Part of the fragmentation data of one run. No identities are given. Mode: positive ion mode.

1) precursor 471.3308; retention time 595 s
peak 203.125 I=31
peak 287.068 I=36
peak 304.965 I=38
peak 336.813 I=53
peak 357.101 I=55
peak 363.173 I=43
peak 400.996 I=39
peak 430.403 I=55
peak 431.394 I=31
peak 455.282 I=49
peak 467.538 I=34
peak 468.288 I=27
peak 468.423 I=38
peak 469.231 I=32
peak 469.329 I=27
peak 469.424 I=41
peak 471.329 I=1000

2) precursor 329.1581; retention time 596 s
peak 158.967 I=49
peak 159.967 I=40
peak 270.032 I=42
peak 271.208 I=55
peak 281.158 I=55
peak 283.148 I=106
peak 327.214 I=58
peak 329.159 I=1000

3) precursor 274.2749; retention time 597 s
peak 130.080 I=94
peak 233.968 I=71
peak 256.264 I=234
peak 274.271 I=1000

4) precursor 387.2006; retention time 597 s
peak 217.077 I=59
peak 218.916 I=38
peak 241.078 I=81
peak 269.866 I=38
peak 283.144 I=49
peak 283.260 I=34
peak 341.156 I=38
peak 341.194 I=187
peak 342.177 I=38
peak 385.253 I=482
peak 385.301 I=34
peak 387.199 I=1000

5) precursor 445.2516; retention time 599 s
peak 104.993 I=197
peak 162.111 I=246
peak 299.146 I=172
peak 341.206 I=164
peak 358.194 I=156
peak 380.287 I=287
peak 389.125 I=213
peak 389.404 I=262
peak 397.276 I=139
peak 399.233 I=508
peak 400.239 I=205
peak 443.010 I=156
peak 443.297 I=1000

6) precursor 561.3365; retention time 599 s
peak 80.945 I=42
peak 87.047 I=63
peak 90.978 I=49
peak 125.085 I=42
peak 158.962 I=28
peak 254.079 I=40
peak 264.274 I=42
peak 282.817 I=44
peak 327.337 I=34
peak 346.936 I=47
peak 369.098 I=29
peak 390.200 I=50
peak 396.981 I=31
peak 399.196 I=40
peak 411.054 I=40
peak 419.230 I=57
peak 435.375 I=36
peak 438.700 I=37
peak 457.275 I=50
peak 472.654 I=28
peak 473.276 I=36
peak 474.819 I=34
peak 479.320 I=31
peak 495.301 I=37
peak 515.324 I=81
peak 516.323 I=81
peak 520.618 I=53
peak 529.525 I=42
peak 546.536 I=29
peak 547.054 I=57
peak 549.760 I=44
peak 558.420 I=53
peak 558.832 I=45
peak 559.381 I=1000
peak 559.516 I=189
peak 559.820 I=31

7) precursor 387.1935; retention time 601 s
peak 80.947 I=36
peak 216.926 I=49
peak 237.144 I=44
peak 237.971 I=65
peak 283.150 I=51
peak 287.148 I=53
peak 341.197 I=168
peak 342.200 I=95
peak 372.224 I=31
peak 385.256 I=358
peak 387.199 I=1000

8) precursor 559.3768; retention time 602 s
peak 87.044 I=108
peak 89.048 I=32
peak 90.974 I=39
peak 124.088 I=115
peak 190.905 I=50
peak 256.117 I=43
peak 287.004 I=43
peak 311.288 I=34
peak 354.044 I=43
peak 369.185 I=32
peak 374.099 I=59
peak 389.202 I=52
peak 397.202 I=44
peak 443.734 I=69
peak 457.276 I=30
peak 469.267 I=34
peak 499.387 I=30
peak 501.361 I=36
peak 503.323 I=34
peak 515.323 I=105
peak 516.332 I=53
peak 542.173 I=32
peak 556.372 I=101
peak 556.969 I=30
peak 557.373 I=139
peak 557.501 I=41
peak 559.383 I=1000

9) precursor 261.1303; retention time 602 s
peak 260.120 I=51
peak 261.040 I=67
peak 261.091 I=130
peak 261.130 I=1000

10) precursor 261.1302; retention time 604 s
peak 90.974 I=58
peak 147.075 I=48
peak 261.129 I=1000

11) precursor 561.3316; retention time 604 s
peak 87.042 I=36
peak 90.972 I=41
peak 175.139 I=69
peak 181.121 I=34
peak 226.948 I=50
peak 282.284 I=30
peak 295.157 I=55
peak 303.232 I=39
peak 327.335 I=43
peak 327.826 I=43
peak 328.978 I=36
peak 344.766 I=37
peak 345.082 I=52
peak 373.091 I=32
peak 450.834 I=30
peak 457.245 I=53
peak 461.780 I=44
peak 473.272 I=39
peak 479.325 I=50
peak 487.281 I=30
peak 499.011 I=62
peak 515.276 I=57
peak 515.327 I=53
peak 515.740 I=55
peak 521.036 I=43
peak 558.382 I=57
peak 558.508 I=57
peak 558.981 I=69
peak 559.322 I=41
peak 559.376 I=895
peak 559.518 I=199
peak 561.327 I=1000

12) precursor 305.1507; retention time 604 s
peak 80.047 I=493
peak 82.029 I=305
peak 85.027 I=305
peak 140.081 I=435
peak 142.934 I=363
peak 180.097 I=377
peak 222.974 I=334
peak 303.131 I=1000

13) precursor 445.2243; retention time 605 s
peak 107.069 I=144
peak 135.004 I=109
peak 184.886 I=90
peak 245.074 I=117
peak 262.865 I=86
peak 297.258 I=74
peak 341.189 I=82
peak 383.211 I=125
peak 387.207 I=86
peak 399.244 I=199
peak 400.239 I=74
peak 403.965 I=90
peak 437.998 I=98
peak 442.731 I=121
peak 443.197 I=94
peak 443.228 I=90
peak 443.297 I=1000
peak 443.450 I=176

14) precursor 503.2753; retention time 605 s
peak 256.267 I=572
peak 260.821 I=447
peak 305.241 I=536
peak 315.222 I=625
peak 331.173 I=678
peak 331.218 I=375
peak 333.155 I=518
peak 336.987 I=447
peak 365.156 I=429
peak 389.797 I=322
peak 437.208 I=482
peak 442.975 I=447
peak 445.323 I=393
peak 457.281 I=678
peak 458.288 I=768
peak 486.209 I=464
peak 500.439 I=322
peak 501.333 I=393
peak 501.376 I=1000

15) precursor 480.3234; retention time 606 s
peak 83.079 I=118
peak 98.982 I=228
peak 124.932 I=496
peak 133.083 I=130
peak 195.132 I=138
peak 311.038 I=98
peak 311.131 I=195
peak 325.905 I=110
peak 329.145 I=122
peak 335.077 I=77
peak 372.229 I=114
peak 393.254 I=106
peak 411.253 I=207
peak 424.187 I=94
peak 434.971 I=122
peak 477.280 I=134
peak 478.528 I=85
peak 480.330 I=1000

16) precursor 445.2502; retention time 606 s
peak 80.946 I=123
peak 90.967 I=164
peak 106.957 I=351
peak 134.093 I=216
peak 140.131 I=152
peak 200.020 I=105
peak 208.884 I=187
peak 226.950 I=175
peak 237.149 I=170
peak 277.068 I=117
peak 341.184 I=164
peak 380.959 I=158
peak 385.207 I=164
peak 399.257 I=292
peak 400.235 I=199
peak 408.015 I=175
peak 443.297 I=1000

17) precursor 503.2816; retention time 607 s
peak 87.042 I=30
peak 175.131 I=26
peak 200.075 I=42
peak 208.204 I=22
peak 213.148 I=39
peak 233.181 I=47
peak 271.048 I=45
peak 303.726 I=22
peak 364.904 I=28
peak 437.232 I=28
peak 438.244 I=22
peak 439.251 I=31
peak 445.493 I=28
peak 449.222 I=26
peak 457.285 I=39
peak 459.338 I=23
peak 462.979 I=23
peak 500.383 I=23
peak 501.297 I=39
peak 501.346 I=169
peak 503.285 I=1000

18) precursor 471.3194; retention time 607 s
peak 107.968 I=750
peak 212.992 I=725
peak 218.938 I=750
peak 221.764 I=475
peak 223.093 I=550
peak 233.185 I=525
peak 289.156 I=775
peak 304.983 I=600
peak 306.325 I=750
peak 362.375 I=625
peak 387.234 I=650
peak 425.282 I=800
peak 469.303 I=1000
peak 469.365 I=650

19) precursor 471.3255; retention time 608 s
peak 87.043 I=46
peak 88.045 I=29
peak 90.971 I=39
peak 138.051 I=36
peak 237.055 I=41
peak 286.939 I=50
peak 321.692 I=46
peak 336.808 I=43
peak 381.807 I=36
peak 415.233 I=39
peak 428.989 I=29
peak 454.318 I=57
peak 469.335 I=75
peak 469.449 I=30
peak 471.328 I=1000

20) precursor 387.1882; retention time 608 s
peak 97.101 I=261
peak 145.046 I=200
peak 283.159 I=585
peak 338.353 I=177
peak 341.125 I=277
peak 341.189 I=654
peak 371.220 I=231
peak 380.079 I=231
peak 380.361 I=154
peak 385.029 I=162
peak 385.258 I=1000

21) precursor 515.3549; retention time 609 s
peak 181.110 I=28
peak 198.018 I=40
peak 256.262 I=28
peak 283.263 I=35
peak 284.265 I=28
peak 311.167 I=42
peak 350.989 I=39
peak 413.245 I=36
peak 430.006 I=38
peak 445.242 I=23
peak 449.201 I=43
peak 450.968 I=32
peak 456.935 I=24
peak 458.346 I=32
peak 467.347 I=22
peak 468.957 I=30
peak 475.002 I=32
peak 479.314 I=23
peak 498.391 I=38
peak 508.238 I=42
peak 512.495 I=153
peak 513.260 I=27
peak 513.332 I=170
peak 513.386 I=176
peak 515.354 I=1000

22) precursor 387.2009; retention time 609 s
peak 219.144 I=46
peak 261.153 I=37
peak 315.888 I=40
peak 318.984 I=40
peak 331.208 I=35
peak 341.196 I=79
peak 342.200 I=70
peak 385.180 I=39
peak 385.228 I=175
peak 385.260 I=191
peak 387.196 I=1000

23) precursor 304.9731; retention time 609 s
peak 142.913 I=931
peak 234.178 I=621
peak 248.053 I=966
peak 252.065 I=828
peak 303.300 I=1000

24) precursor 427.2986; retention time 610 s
peak 90.975 I=67
peak 158.967 I=23
peak 177.069 I=33
peak 190.899 I=36
peak 194.089 I=27
peak 215.125 I=36
peak 221.119 I=22
peak 258.958 I=28
peak 260.899 I=33
peak 278.280 I=22
peak 305.202 I=23
peak 367.203 I=23
peak 368.164 I=23
peak 385.165 I=37
peak 407.182 I=30
peak 424.496 I=18
peak 427.302 I=1000

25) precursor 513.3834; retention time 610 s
peak 127.148 I=526
peak 133.025 I=610
peak 147.039 I=441
peak 148.039 I=441
peak 156.877 I=508
peak 172.975 I=627
peak 188.074 I=559
peak 189.100 I=441
peak 239.131 I=373
peak 246.963 I=458
peak 251.237 I=424
peak 255.232 I=322
peak 282.282 I=424
peak 284.271 I=407
peak 316.299 I=526
peak 354.814 I=356
peak 379.794 I=322
peak 425.340 I=390
peak 426.786 I=593
peak 447.032 I=407
peak 457.355 I=695
peak 466.378 I=356
peak 469.331 I=441
peak 470.327 I=288
peak 510.313 I=407
peak 510.360 I=356
peak 510.394 I=1000
peak 510.578 I=271
peak 511.354 I=508
peak 511.417 I=593

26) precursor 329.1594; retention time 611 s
peak 80.945 I=62
peak 87.045 I=73
peak 90.976 I=86
peak 91.975 I=49
peak 133.081 I=70
peak 174.062 I=81
peak 190.971 I=68
peak 207.125 I=43
peak 244.121 I=59
peak 268.974 I=68
peak 310.175 I=46
peak 326.997 I=62
peak 327.216 I=119
peak 327.389 I=114
peak 329.158 I=1000

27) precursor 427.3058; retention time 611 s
peak 90.972 I=834
peak 190.983 I=786
peak 194.189 I=858
peak 208.915 I=453
peak 213.084 I=429
peak 219.132 I=834
peak 257.087 I=548
peak 300.929 I=691
peak 304.117 I=667
peak 317.157 I=548
peak 356.307 I=381
peak 357.154 I=619
peak 371.200 I=548
peak 382.926 I=524
peak 409.289 I=500
peak 424.486 I=476
peak 425.202 I=786
peak 425.289 I=1000

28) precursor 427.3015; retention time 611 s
peak 122.981 I=46
peak 128.067 I=28
peak 145.097 I=46
peak 161.080 I=42
peak 188.021 I=49
peak 190.903 I=82
peak 226.952 I=48
peak 258.955 I=52
peak 270.168 I=54
peak 358.103 I=40
peak 359.193 I=37
peak 361.163 I=48
peak 369.099 I=36
peak 369.221 I=36
peak 371.157 I=31
peak 424.998 I=28
peak 425.211 I=24
peak 425.477 I=33
peak 427.303 I=1000

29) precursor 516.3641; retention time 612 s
peak 119.007 I=148
peak 211.096 I=208
peak 284.267 I=195
peak 325.123 I=181
peak 326.942 I=121
peak 329.061 I=228
peak 381.287 I=107
peak 403.904 I=114
peak 429.278 I=235
peak 434.036 I=114
peak 444.941 I=161
peak 447.977 I=154
peak 450.959 I=215
peak 469.301 I=107
peak 469.350 I=148
peak 479.318 I=349
peak 488.038 I=107
peak 513.369 I=141
peak 513.753 I=114
peak 514.395 I=369
peak 516.362 I=1000

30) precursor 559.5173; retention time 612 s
peak 150.106 I=173
peak 188.951 I=132
peak 203.125 I=142
peak 219.939 I=81
peak 222.989 I=81
peak 226.954 I=91
peak 254.947 I=96
peak 303.190 I=132
peak 313.198 I=101
peak 319.198 I=91
peak 417.005 I=228
peak 449.294 I=152
peak 457.281 I=259
peak 458.268 I=107
peak 490.018 I=96
peak 499.347 I=122
peak 500.464 I=86
peak 515.320 I=259
peak 521.262 I=122
peak 536.866 I=152
peak 556.363 I=203
peak 557.366 I=86
peak 557.422 I=340
peak 557.523 I=162
peak 559.514 I=1000

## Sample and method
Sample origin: Homo sapiens
Instrument: maXis impact HD
Preparation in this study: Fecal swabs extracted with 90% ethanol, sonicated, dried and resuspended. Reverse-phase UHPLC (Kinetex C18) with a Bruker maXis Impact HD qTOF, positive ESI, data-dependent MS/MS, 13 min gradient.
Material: stool (fecal swab)
Extract: 90% ethanol-water
Method: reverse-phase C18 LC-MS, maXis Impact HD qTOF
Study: American Gut Phase 1 - Metabolomics
Accession: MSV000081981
